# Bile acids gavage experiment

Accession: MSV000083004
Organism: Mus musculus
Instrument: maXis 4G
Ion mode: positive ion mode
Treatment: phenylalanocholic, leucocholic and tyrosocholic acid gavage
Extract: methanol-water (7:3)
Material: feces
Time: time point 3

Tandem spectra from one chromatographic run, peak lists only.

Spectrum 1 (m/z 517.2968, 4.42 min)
**50-100%** 227.176
**20-50%** 114.097 116.075 120.085 183.147 255.168
**5-20%** 86.105 126.025 126.131 208.065 211.130 228.176 263.140 515.282

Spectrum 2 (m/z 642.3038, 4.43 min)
**50-100%** 642.310
**20-50%** 406.127
**5-20%** 110.073 166.084 180.102 199.145 203.114 263.130 353.251 477.189 498.190 552.222 607.121 639.304

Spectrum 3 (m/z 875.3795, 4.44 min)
**50-100%** 875.382
**5-20%** 261.159 374.242 447.265
**0-5%** 120.085 175.116 242.147 303.163 328.132 344.162 387.250 535.248 593.331 594.315

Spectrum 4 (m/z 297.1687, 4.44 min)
**50-100%** 285.160
**20-50%** 110.063 124.081 136.079 164.073 180.103 211.126 271.142 283.141
**5-20%** 125.090 126.093 212.134 225.139 286.162

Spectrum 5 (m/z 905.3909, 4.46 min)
**50-100%** 905.396
**5-20%** 374.240 903.381
**0-5%** 180.100 229.149 261.165 263.136 272.162 375.245 427.279 439.324 511.281 593.326 594.335

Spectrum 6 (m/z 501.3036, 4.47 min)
**50-100%** 217.170 245.165
**20-50%** 273.159
**5-20%** 86.102 98.101 116.075 120.085 132.084 134.100 218.173 228.050 229.151 246.167 274.163

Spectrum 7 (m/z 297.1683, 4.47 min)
**50-100%** 110.064 124.079 164.072 285.154
**20-50%** 106.072 121.107 125.085 136.076 180.097 212.129 225.140 271.142 283.140 286.164

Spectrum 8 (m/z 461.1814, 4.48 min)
**50-100%** 116.074 120.085 170.119 263.136
**20-50%** 198.114 369.065 387.071 459.277
**5-20%** 121.087 171.123 172.128 253.087 264.142 345.181

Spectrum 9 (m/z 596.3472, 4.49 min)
**50-100%** 344.170 345.176
**20-50%** 343.163 470.262
**5-20%** 346.177 468.246 469.252 471.265 593.330 594.333 596.349

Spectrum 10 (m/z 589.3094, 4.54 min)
**50-100%** 343.162
**20-50%** 344.170
**5-20%** 466.229 467.239

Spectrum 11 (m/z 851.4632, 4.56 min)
**50-100%** 413.274
**20-50%** 282.176 414.272 851.465
**5-20%** 120.085 169.099 244.125 245.189 292.122 411.200 439.194 607.281 720.374 721.368

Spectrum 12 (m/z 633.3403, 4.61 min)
**50-100%** 264.122
**20-50%** 377.204 405.200
**5-20%** 116.076 130.066 177.057 187.143 197.127 214.156 265.121 329.141 373.144 378.213 518.275

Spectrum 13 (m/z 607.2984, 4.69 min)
**50-100%** 180.102
**5-20%** 116.074 182.080 197.129 211.144 273.100 303.171 304.172 318.138 353.104 563.248 605.259
**0-5%** 237.116 604.331

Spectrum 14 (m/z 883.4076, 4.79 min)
**50-100%** 267.168 293.149
**20-50%** 294.156 325.104 351.082 883.403
**5-20%** 115.088 268.180 315.082 439.185 554.248 591.260 617.234 618.248

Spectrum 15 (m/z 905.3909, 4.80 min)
**50-100%** 905.398
**5-20%** 295.220
**0-5%** 193.052 207.066 221.063 319.236 337.230 355.229 361.275 368.203 393.258 497.244 902.405 903.377

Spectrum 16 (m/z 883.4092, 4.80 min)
**50-100%** 293.149 617.250 883.414
**20-50%** 267.172 351.083 439.181 618.238
**5-20%** 245.131 249.159 250.149 294.152 325.111 441.208 591.267

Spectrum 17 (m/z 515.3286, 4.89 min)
**50-100%** 515.331
**5-20%** 130.089 164.073 177.057 209.117 259.181 287.175 310.178 311.189 338.252 397.312 414.263 415.269 513.332

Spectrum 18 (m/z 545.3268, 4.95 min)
**50-100%** 255.206
**20-50%** 120.083 211.177 283.202
**5-20%** 142.123 169.132 180.101 253.150 255.172 256.209 263.139 487.331 543.255 543.318

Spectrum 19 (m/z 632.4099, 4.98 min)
**50-100%** 355.260 431.273
**20-50%** 373.271 632.409
**5-20%** 159.116 337.249 356.265 374.275 403.177 432.281 465.242
**0-5%** 255.211 313.150 375.274

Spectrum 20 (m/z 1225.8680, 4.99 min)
**50-100%** 817.581 818.583
**20-50%** 373.272 391.282
**5-20%** 355.261 374.275 392.285 409.293 819.586

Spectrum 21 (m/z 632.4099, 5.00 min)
**50-100%** 355.261
**20-50%** 356.264 373.271 431.278
**5-20%** 159.118 337.246 374.276 391.281 432.280 447.237 632.412
**0-5%** 275.201 466.252 481.244

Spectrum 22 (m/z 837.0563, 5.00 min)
**50-100%** 431.274
**5-20%** 355.262 373.271 374.274 426.319 429.257 432.276
**0-5%** 391.281 632.411 632.915

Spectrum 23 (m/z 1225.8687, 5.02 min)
**50-100%** 373.271
**20-50%** 355.261 374.272 391.281
**5-20%** 356.268 392.286 409.296 410.295 817.580
**0-5%** 337.252

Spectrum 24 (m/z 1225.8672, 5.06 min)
**50-100%** 373.271
**20-50%** 374.274 391.282
**5-20%** 355.261 356.264 392.285 817.580 818.587

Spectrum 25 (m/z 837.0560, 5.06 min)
**50-100%** 431.274
**5-20%** 355.262 373.271 374.275 426.319 429.260 432.277
**0-5%** 391.282 447.270

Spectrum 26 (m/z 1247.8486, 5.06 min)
**50-100%** 431.275
**20-50%** 432.279 839.560
**5-20%** 429.258 430.261 447.273 837.544 838.550 840.561
**0-5%** 373.273

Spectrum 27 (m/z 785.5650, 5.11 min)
**50-100%** 361.283 379.294
**20-50%** 380.296
**5-20%** 362.288
**0-5%** 344.257 345.260

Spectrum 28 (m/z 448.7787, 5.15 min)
**50-100%** 447.241
**20-50%** 355.262 429.229
**5-20%** 133.104 147.116 159.118 161.134 337.248 356.263 373.271 428.269 430.241
**0-5%** 374.271 446.275

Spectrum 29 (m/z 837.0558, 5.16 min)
**50-100%** 431.275
**5-20%** 426.319 432.278 632.412 632.913 633.415
**0-5%** 391.283

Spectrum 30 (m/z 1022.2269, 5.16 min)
**50-100%** 391.283 817.581
**20-50%** 373.271 392.286 818.585
**5-20%** 355.260 374.275 819.590
**0-5%** 393.289

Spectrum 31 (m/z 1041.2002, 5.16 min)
**50-100%** 632.414 632.915 836.560 837.060
**20-50%** 391.286 633.415 837.564
**5-20%** 373.271 431.268 633.922 817.572 838.064 839.560 861.556

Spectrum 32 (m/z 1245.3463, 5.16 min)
**50-100%** 836.557 837.059 839.562
**20-50%** 426.320 431.274 837.560 840.563
**5-20%** 391.281 632.415 817.581 818.586 838.063 838.554 841.568

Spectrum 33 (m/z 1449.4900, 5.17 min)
**50-100%** 817.578 836.557 837.063 839.561
**20-50%** 426.315 837.558 838.074 840.567 1040.699 1041.212 1041.711
**5-20%** 818.577 838.560 841.573

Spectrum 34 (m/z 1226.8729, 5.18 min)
**50-100%** 817.582
**20-50%** 373.271 391.283 818.585
**5-20%** 374.275 392.287 819.586
**0-5%** 355.262

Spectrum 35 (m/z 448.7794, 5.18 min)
**50-100%** 355.261 447.241
**20-50%** 429.229
**5-20%** 133.100 159.120 161.133 177.129 195.138 337.250 356.265 373.269 411.220 430.226
**0-5%** 175.149

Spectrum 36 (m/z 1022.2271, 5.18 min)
**50-100%** 373.272 391.282
**20-50%** 392.285 817.579 818.585
**5-20%** 355.259 374.274 613.283 616.215 819.582
**0-5%** 393.289 498.281 618.222

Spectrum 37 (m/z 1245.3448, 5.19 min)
**50-100%** 839.564
**20-50%** 426.319 431.276 840.572
**5-20%** 373.276 427.325 429.265 817.583 818.594 836.545 837.060 837.546 838.556 841.570

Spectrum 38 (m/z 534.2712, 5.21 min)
**50-100%** 447.242 465.251
**20-50%** 466.253 483.262 531.331
**5-20%** 161.136 429.227 430.236 431.279 448.243 484.268 488.262 511.251 532.333

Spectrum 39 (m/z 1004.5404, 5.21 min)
**50-100%** 462.266 480.274 498.287
**20-50%** 463.263 499.286
**5-20%** 431.266 478.240 479.277 481.283 514.274 593.315 594.269 596.253 938.517

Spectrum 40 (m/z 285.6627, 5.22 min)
**50-100%** 206.115 215.120 224.124 269.106
**20-50%** 105.075 107.089 147.116 159.119 160.127 161.134 171.118 199.151 233.130 271.121

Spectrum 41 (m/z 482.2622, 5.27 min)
**50-100%** 176.108
**20-50%** 158.099 188.143 289.189
**5-20%** 86.101 120.086 126.127 132.083 160.080 169.134 177.110 189.146 245.165 290.195

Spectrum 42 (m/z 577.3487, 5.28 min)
**50-100%** 577.350
**20-50%** 465.244 505.334
**5-20%** 121.103 173.132 194.079 289.180 337.252 349.134 447.240 463.228 466.227 483.269 575.372

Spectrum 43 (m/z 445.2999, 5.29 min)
**50-100%** 445.299
**5-20%** 105.071 107.088 117.077 153.099 157.100 159.121 177.125 181.096 185.132 209.135 216.105 427.243 428.239

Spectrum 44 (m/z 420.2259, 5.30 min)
**50-100%** 295.142
**20-50%** 130.067
**5-20%** 114.092 131.069 135.120 166.089 167.094 177.093 180.100 213.164 217.053 249.136 296.147
**0-5%** 199.124

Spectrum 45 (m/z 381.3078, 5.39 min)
**50-100%** 151.078 163.077 346.271
**20-50%** 123.083 135.083 147.083 149.096 175.112 177.093 275.199 292.226 363.301
**5-20%** 145.104 163.114

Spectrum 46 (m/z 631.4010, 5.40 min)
**50-100%** 355.260
**20-50%** 356.264 373.271 465.249
**5-20%** 160.124 371.249 374.269 389.262 431.272 447.242 536.234
**0-5%** 430.263 466.249 629.385

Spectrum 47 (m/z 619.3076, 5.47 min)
**50-100%** 148.007 484.245 520.265 619.304
**20-50%** 395.255 502.256 503.265 521.268 522.262 540.000
**5-20%** 177.054 415.970 476.237 617.325

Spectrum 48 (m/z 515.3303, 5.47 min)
**50-100%** 515.332
**20-50%** 393.122 449.252 467.272
**5-20%** 177.054 185.137 195.100 208.057 411.224 413.237 431.240 512.327 513.308 513.343

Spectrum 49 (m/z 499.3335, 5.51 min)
**50-100%** 499.335
**20-50%** 133.103 162.060 209.112 497.333
**5-20%** 105.075 137.142 147.123 174.145 293.208 337.252 413.260 453.255 497.279

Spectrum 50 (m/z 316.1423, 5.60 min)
**50-100%** 180.103
**5-20%** 138.094 181.109 204.034 206.054 214.075 224.059 240.055 242.066 258.061
**0-5%** 96.088 120.086 136.120 222.047

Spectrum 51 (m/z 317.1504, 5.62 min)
**50-100%** 180.102
**20-50%** 242.070 258.062
**5-20%** 120.086 124.078 135.120 138.094 166.087 181.105 204.032 206.048 224.058 240.055
**0-5%** 126.094

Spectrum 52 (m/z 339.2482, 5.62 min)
**50-100%** 180.103
**20-50%** 181.106 224.057 242.071
**5-20%** 120.083 121.089 124.080 138.093 196.061 204.035 206.048 214.075 240.053 258.062

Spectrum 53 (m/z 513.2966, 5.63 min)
**50-100%** 180.102
**20-50%** 365.136 367.149 511.305
**5-20%** 181.107 303.172 304.176 310.279 317.149 347.123 349.139 366.125 416.279 511.387

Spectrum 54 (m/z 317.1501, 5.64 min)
**50-100%** 180.103
**20-50%** 240.054 242.069
**5-20%** 124.077 166.083 181.106 204.033 214.077 222.046 224.059 258.064
**0-5%** 138.095 206.049

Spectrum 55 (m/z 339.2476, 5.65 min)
**50-100%** 180.103
**20-50%** 240.053 242.070
**5-20%** 120.081 121.093 124.081 138.094 181.107 204.034 206.051 222.043 224.060 243.073 258.066

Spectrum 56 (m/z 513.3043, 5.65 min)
**50-100%** 180.103
**5-20%** 181.104 189.112 201.164 240.057 303.168 329.117 331.125 347.127 349.142 365.137 366.142 367.150 511.304

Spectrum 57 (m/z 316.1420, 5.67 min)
**50-100%** 180.103
**20-50%** 240.053
**5-20%** 124.077 138.093 181.105 224.059 241.051 242.069 258.062
**0-5%** 166.085

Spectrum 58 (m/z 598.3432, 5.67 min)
**50-100%** 180.103
**5-20%** 162.056 181.106 190.051 208.061 303.169 304.172

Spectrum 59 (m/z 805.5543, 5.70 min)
**50-100%** 413.262
**20-50%** 414.266
**5-20%** 415.278
**0-5%** 357.278 416.284

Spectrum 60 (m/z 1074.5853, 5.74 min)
**50-100%** 244.128
**5-20%** 245.130 263.137 357.210 462.232 569.325 577.310 716.402 717.412 812.456 831.470 832.453 959.514 1074.588

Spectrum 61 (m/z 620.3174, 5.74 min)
**50-100%** 230.042
**20-50%** 540.009 620.317
**5-20%** 148.005 202.087 231.047 313.151 315.165 325.148 477.995 484.252 502.258 558.020 617.344

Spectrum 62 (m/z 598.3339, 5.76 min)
**50-100%** 162.057 180.102
**20-50%** 190.051 208.062
**5-20%** 163.059 181.107 209.057 303.168 304.172 310.276 319.237 337.252 355.260 462.263

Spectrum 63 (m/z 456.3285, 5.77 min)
**50-100%** 85.035 456.327
**20-50%** 109.107 121.103 133.102 135.119 144.104 277.215 415.281
**5-20%** 149.131 151.112 189.163 195.137 259.206

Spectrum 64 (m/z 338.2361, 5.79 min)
**50-100%** 228.047
**20-50%** 105.077 180.103 182.059 193.034 198.107 199.156 220.028 229.048 238.036 240.048 242.064 320.213 338.231

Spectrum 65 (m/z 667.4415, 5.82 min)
**50-100%** 353.201 371.209
**5-20%** 147.116 335.185 337.234 338.234 354.204 357.278 372.213
**0-5%** 353.144 369.263 373.212

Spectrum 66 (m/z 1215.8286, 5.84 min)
**50-100%** 823.537 824.543
**5-20%** 413.267 821.450 821.531 822.473 822.550 825.549 827.530
**0-5%** 207.072 359.213 548.274 826.516 1215.840

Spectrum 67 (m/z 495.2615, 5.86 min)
**50-100%** 123.047 333.239
**20-50%** 85.034 305.250 334.247
**5-20%** 124.054 139.078 144.105 149.096 159.119 163.074 431.243 447.239 465.251

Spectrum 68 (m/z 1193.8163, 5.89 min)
**50-100%** 413.263
**20-50%** 414.270 803.540 804.545
**5-20%** 805.540
**0-5%** 415.273

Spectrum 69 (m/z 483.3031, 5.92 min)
**50-100%** 483.306
**20-50%** 228.045
**5-20%** 116.076 123.084 126.025 149.097 203.055 209.113 229.052 256.044 335.188 341.138 355.213 435.247

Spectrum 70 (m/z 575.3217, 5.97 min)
**50-100%** 271.178
**20-50%** 272.181 299.174 319.181
**5-20%** 124.114 158.096 172.116 206.097 229.156 300.175 347.175 412.255
**0-5%** 320.181

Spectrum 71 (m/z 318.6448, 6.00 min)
**50-100%** 282.027
**20-50%** 238.037 246.006 256.048
**5-20%** 119.089 133.105 199.148 202.017 228.057 254.034 257.052 264.018 283.031 300.037

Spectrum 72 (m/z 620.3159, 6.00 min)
**50-100%** 230.042 620.318
**20-50%** 413.263
**5-20%** 231.046 355.262 414.266 540.002
**0-5%** 162.056 208.059

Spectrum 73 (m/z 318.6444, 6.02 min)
**50-100%** 282.027
**20-50%** 165.092 256.052 264.016
**5-20%** 105.073 147.119 199.149 202.017 210.041 228.054 246.006 254.033 283.030 300.039

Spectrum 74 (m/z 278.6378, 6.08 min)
**50-100%** 184.073
**20-50%** 86.101 104.110 216.977
**5-20%** 91.058 95.088 112.996 125.003 131.008 136.931 154.943 190.966 228.979 240.098

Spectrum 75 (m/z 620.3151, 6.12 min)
**50-100%** 230.043 540.004 620.319
**20-50%** 413.264
**5-20%** 148.005 231.047 393.975 414.265 415.977 449.252 455.994 475.986 477.986 558.030

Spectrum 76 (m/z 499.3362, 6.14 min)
**50-100%** 499.336
**20-50%** 195.004
**5-20%** 149.095 385.230 399.244 481.316 497.356
**0-5%** 107.088 175.146 177.058 184.076 187.149 301.210 497.276

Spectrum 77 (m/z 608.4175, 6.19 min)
**50-100%** 357.276
**20-50%** 358.279
**5-20%** 339.269 449.254 467.263
**0-5%** 359.285

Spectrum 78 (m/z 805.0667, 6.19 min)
**50-100%** 415.279
**20-50%** 608.418 608.919
**5-20%** 357.276 375.286 410.323 416.282 433.289 609.421
**0-5%** 358.279

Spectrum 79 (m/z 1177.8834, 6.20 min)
**50-100%** 357.276 375.287 785.591 786.594
**20-50%** 358.279 787.596
**5-20%** 376.290 393.297 767.579 768.583

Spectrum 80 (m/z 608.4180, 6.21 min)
**50-100%** 357.277
**20-50%** 358.280
**5-20%** 449.256 467.266 608.419
**0-5%** 339.267

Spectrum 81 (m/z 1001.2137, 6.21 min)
**50-100%** 608.417 608.921
**20-50%** 609.422
**5-20%** 357.280 609.921 610.419 804.564 805.075 805.572 823.541

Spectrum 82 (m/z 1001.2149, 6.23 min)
**50-100%** 608.419 608.922
**20-50%** 357.279 609.419
**5-20%** 358.284 607.346 607.391 607.419 607.924 609.922 804.561 805.073 805.562 823.545

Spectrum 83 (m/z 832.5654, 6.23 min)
**50-100%** 299.255 440.275
**20-50%** 422.263 441.277
**5-20%** 198.051 300.258 357.277 379.221 423.268 437.189 437.261 438.187 438.265 442.276

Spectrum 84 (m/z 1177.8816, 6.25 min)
**50-100%** 357.277 785.590
**20-50%** 358.281 375.287 786.596
**5-20%** 373.272 376.290 393.297 767.579 783.578 784.577 787.595

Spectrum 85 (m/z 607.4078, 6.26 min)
**50-100%** 357.278
**20-50%** 358.279 410.258
**5-20%** 339.267 355.265 359.285 410.760 411.265 411.765 412.265 447.242 448.241 465.251 607.401

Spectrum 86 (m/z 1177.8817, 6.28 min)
**50-100%** 357.276 785.593
**20-50%** 358.282 375.288 786.599
**5-20%** 373.273 376.293 393.258 393.299 767.586 783.575 784.576 787.602

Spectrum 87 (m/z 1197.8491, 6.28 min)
**50-100%** 413.266 415.280
**20-50%** 414.265 416.283 807.576 808.569
**5-20%** 433.292 520.340 805.559 806.569 809.590

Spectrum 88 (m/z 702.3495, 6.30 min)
**50-100%** 702.349
**5-20%** 335.213 357.275 393.270 672.332
**0-5%** 184.070 281.102 335.127 355.257 394.267 413.261 478.142 498.158 684.325

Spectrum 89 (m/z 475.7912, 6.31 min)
**50-100%** 184.075 240.099 306.278 449.252
**20-50%** 337.200 337.273 413.262 415.277 431.241 447.238 448.243 467.268
**5-20%** 437.267 465.254

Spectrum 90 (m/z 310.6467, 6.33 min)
**50-100%** 266.033
**20-50%** 230.011 238.037 240.054 248.020
**5-20%** 105.073 186.029 199.149 204.032 222.038 227.178 254.204 267.038 284.043

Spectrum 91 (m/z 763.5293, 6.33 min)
**50-100%** 393.258
**20-50%** 391.243 394.261
**5-20%** 392.252
